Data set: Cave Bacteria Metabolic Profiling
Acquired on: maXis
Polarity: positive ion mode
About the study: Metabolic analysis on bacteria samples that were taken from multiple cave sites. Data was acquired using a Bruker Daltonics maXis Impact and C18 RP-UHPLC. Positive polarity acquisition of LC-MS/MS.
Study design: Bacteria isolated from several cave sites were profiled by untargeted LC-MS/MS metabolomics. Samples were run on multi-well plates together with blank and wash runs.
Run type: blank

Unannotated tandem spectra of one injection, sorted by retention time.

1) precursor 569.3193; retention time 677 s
158.9690:11 159.0030:8 184.8937:28 218.9225:9 219.9855:11 226.9556:9 227.9639:12 246.8517:8 311.1234:8 333.2019:13 344.7998:9 346.7980:10 358.0767:9 391.2781:9 398.2688:9 567.3080:10 567.3865:10 569.3167:100

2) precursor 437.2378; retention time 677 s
78.9605:9 109.1047:9 126.0863:10 130.0884:8 184.8886:22 188.9957:8 197.0205:9 205.7707:9 240.0074:12 252.8774:13 270.8869:8 277.2579:9 306.1859:8 329.7895:8 384.8646:8 427.7303:10 435.2328:8 437.2390:100

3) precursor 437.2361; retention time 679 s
58.8870:8 95.0929:8 157.0164:7 162.0705:8 172.1006:8 174.0567:8 184.8900:18 187.2068:10 199.0228:7 213.0011:9 296.1811:9 301.9183:7 310.1667:8 313.1658:8 316.1608:7 375.1877:7 435.2292:9 437.2374:100

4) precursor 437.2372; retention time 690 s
130.0837:7 149.0086:8 159.0807:8 160.9894:7 215.0923:7 234.0546:7 243.8811:7 250.0098:7 255.1147:8 270.8472:7 293.1989:9 298.8179:7 343.7522:8 359.1569:8 364.0672:8 419.1723:9 435.2164:7 437.2364:100

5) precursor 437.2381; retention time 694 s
121.9664:7 150.0587:7 163.8825:7 172.1085:7 179.0407:7 183.0688:6 184.2029:8 212.0884:8 235.0989:7 249.1556:8 295.1183:7 316.3519:10 336.9204:6 354.0631:6 415.3960:7 423.4074:8 435.2071:11 437.2379:100

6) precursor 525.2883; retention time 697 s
149.0984:8 158.9679:7 164.9260:8 172.0995:8 186.1154:8 191.0257:7 224.2068:8 225.0619:8 250.9220:7 293.8732:9 302.8171:9 395.0065:8 441.1156:7 469.4364:7 487.0500:8 523.0868:8 523.1187:9 525.2878:100

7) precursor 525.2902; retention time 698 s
95.0872:7 98.9481:6 172.1035:8 184.0600:7 184.8849:9 185.8942:10 202.0435:6 242.8642:6 250.8719:6 284.1079:7 306.8642:7 323.1626:7 412.7671:6 413.0539:7 441.1786:7 495.8462:7 523.4647:7 525.2908:100

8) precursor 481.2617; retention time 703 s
121.9221:6 164.9142:8 165.1593:6 172.0921:7 186.1390:10 203.0697:7 215.1469:6 255.1043:6 259.9082:8 296.9095:8 313.1944:8 319.0755:7 322.8147:7 327.2477:7 346.8650:8 399.2676:7 408.8010:8 481.2612:100

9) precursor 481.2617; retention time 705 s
105.9606:6 158.9622:6 161.1198:6 162.9010:7 164.9344:8 172.0972:20 177.1035:6 189.0547:6 197.9831:6 204.9803:6 217.1164:6 231.0526:6 247.0754:7 332.0547:6 359.2420:6 414.7300:6 415.4954:6 481.2609:100

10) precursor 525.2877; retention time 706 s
130.0877:10 136.0631:9 172.0970:10 184.8788:9 214.8903:10 226.9377:10 235.2686:9 242.2098:9 282.0063:9 318.8304:10 333.9048:11 350.8895:11 380.8562:9 441.7612:8 456.8078:9 468.6984:10 492.6840:9 525.2847:100

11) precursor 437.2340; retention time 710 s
147.0128:9 158.0886:9 176.9924:12 200.8800:10 222.9663:10 256.8914:11 286.8099:11 298.0679:11 308.2534:11 319.7749:10 328.8999:10 329.8848:10 331.3558:12 335.1370:12 342.0206:11 399.6961:10 435.1884:10 437.2347:100

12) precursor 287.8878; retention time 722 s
99.9388:13 110.0675:17 143.8581:13 147.0345:14 166.9071:13 170.8654:14 172.8616:47 179.8928:15 180.8813:31 188.8701:15 189.8755:33 190.8733:100 192.9143:18 201.8601:17 208.8771:38 218.8690:20 226.8935:30 254.8802:15

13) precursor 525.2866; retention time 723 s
57.9055:9 130.0808:9 176.8998:10 186.1116:14 225.0996:10 259.1041:10 268.1244:10 268.9551:10 274.1239:11 301.0542:11 349.7433:11 383.3349:11 405.8878:10 417.8325:9 419.1728:10 421.7464:11 453.4647:9 525.2853:100

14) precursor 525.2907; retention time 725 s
106.0486:12 129.0987:14 171.0038:11 172.1416:12 198.9379:13 306.1282:10 313.2151:12 335.8871:11 418.7269:16 445.1306:11 461.1401:17 475.7607:10 484.7430:10 493.2442:11 495.6841:11 519.2861:10 523.2845:15 525.2882:100

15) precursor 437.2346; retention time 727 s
112.9598:14 148.0677:13 172.1179:11 174.9013:16 200.9699:11 206.9283:18 214.9177:16 239.7899:13 242.8562:11 244.8553:12 250.1214:12 274.9996:11 276.8454:13 346.8455:11 360.1763:11 386.8450:11 419.7722:11 437.2334:100

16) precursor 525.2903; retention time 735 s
177.0138:12 205.0374:12 214.9125:20 230.8918:20 232.9305:23 248.9005:13 274.8751:17 286.1037:14 313.3633:13 358.2860:16 380.8909:15 384.9366:12 425.1584:16 453.8590:12 481.2923:12 496.7499:12 512.7888:14 525.2917:100

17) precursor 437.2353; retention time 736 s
157.0658:12 186.9235:15 204.1276:12 214.9158:13 225.1655:12 232.9295:34 259.8473:13 269.8886:18 279.7344:14 284.8342:14 316.0062:12 320.3337:13 320.3940:14 357.3046:12 371.1088:13 374.2285:16 427.8349:14 437.2368:100

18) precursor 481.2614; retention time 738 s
100.0720:13 158.9246:22 181.1554:17 214.9201:17 232.9274:25 239.1218:12 248.8998:19 266.9119:15 315.0678:13 316.0855:13 332.2758:14 341.2297:12 344.4219:13 344.7836:15 348.3398:14 348.8371:14 426.3188:12 481.2628:100

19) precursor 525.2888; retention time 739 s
96.0817:11 131.9761:11 188.1128:11 193.1599:14 201.8700:11 207.1145:10 250.9385:16 337.9557:11 392.9489:11 398.2295:12 427.9617:11 452.9229:15 459.1247:16 461.1629:15 463.2740:12 472.9074:11 499.9356:13 525.2841:100

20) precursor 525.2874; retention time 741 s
194.9546:10 214.9172:16 225.2073:10 316.7469:17 324.9396:10 325.2299:10 331.2233:15 335.3703:10 338.0952:10 367.1369:11 371.1432:10 406.3890:12 417.3374:11 438.7375:10 448.7915:11 511.1291:11 518.2695:11 525.2886:100

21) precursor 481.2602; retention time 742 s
110.0711:23 172.0995:26 200.8972:13 201.8930:14 203.0187:13 224.9985:13 261.0214:13 295.1959:14 300.9304:13 308.1003:13 326.8738:14 365.7823:13 407.8450:13 410.2853:14 421.8082:13 426.1919:14 448.7873:13 481.2611:100

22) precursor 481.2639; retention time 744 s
174.0932:13 186.1120:12 214.9179:13 230.8904:17 269.0428:12 285.1117:17 293.8862:12 297.0571:16 331.9395:13 350.3058:12 354.8107:13 355.2639:13 363.8009:14 369.8505:13 377.1765:13 383.1180:15 392.2332:13 481.2614:100

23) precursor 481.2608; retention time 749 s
191.9246:14 193.0139:14 195.9218:16 207.1349:18 227.1265:15 231.8875:15 237.0497:16 240.0801:19 248.8975:31 256.8950:14 299.1332:14 382.8127:14 391.8943:14 395.9801:14 417.7783:16 443.7400:17 449.7734:15 481.2628:100

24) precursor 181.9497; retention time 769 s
97.9687:100 98.9682:10 100.9324:13 105.0336:11 108.9587:12 112.9811:11 113.9633:24 115.0505:10 116.9280:11 118.9409:24 124.1156:10 135.0216:16 136.9520:11 141.9025:11 141.9571:22 153.1393:11 159.9718:11 170.9180:11

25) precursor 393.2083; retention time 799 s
142.0563:5 152.0685:5 177.0397:5 221.9106:5 224.9949:5 267.0778:7 275.3030:5 285.0856:11 305.1339:6 307.1466:5 309.1487:6 311.3880:5 312.1684:9 317.0574:4 329.0805:7 346.2127:5 347.1851:5 393.2085:100

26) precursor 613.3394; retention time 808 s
172.0973:5 173.1289:6 197.1281:6 256.9170:6 306.1526:5 341.1941:6 381.7915:6 399.0448:6 423.2583:6 424.7031:6 427.1893:6 441.1220:6 453.1390:7 494.0437:6 564.2253:6 572.3854:6 583.2847:6 613.3389:100

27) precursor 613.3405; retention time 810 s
143.1272:15 159.1001:15 187.1164:18 192.1090:18 200.1398:17 202.8883:17 275.8348:15 287.0626:15 368.1658:21 397.8149:20 413.1003:16 468.1992:19 482.0817:21 485.7285:18 492.1105:15 503.8562:15 508.1581:20 613.3412:100

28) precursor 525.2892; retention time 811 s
129.1013:10 172.0999:9 192.1006:10 203.1063:9 252.9971:10 300.3201:11 320.0204:10 340.7866:10 357.9433:9 363.7887:12 369.2000:9 390.6946:10 417.1259:9 449.2586:9 463.7794:10 519.9115:9 523.2695:10 525.2899:100

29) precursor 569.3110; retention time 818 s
111.1251:16 136.0758:15 211.1474:19 318.8973:14 326.6648:14 331.0642:14 341.2369:14 355.0642:17 380.1615:14 416.9346:14 416.9996:16 434.5332:15 443.8813:15 456.2370:14 482.9149:16 530.2323:15 567.2838:14 569.3135:100

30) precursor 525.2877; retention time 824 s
113.0740:11 120.0546:11 120.0796:10 129.1054:12 134.9731:11 140.0639:10 158.1011:11 159.0884:13 269.0528:13 286.1234:11 292.9252:12 309.0810:10 356.2115:11 371.8821:11 406.1359:13 444.3130:12 521.9164:11 525.2920:100
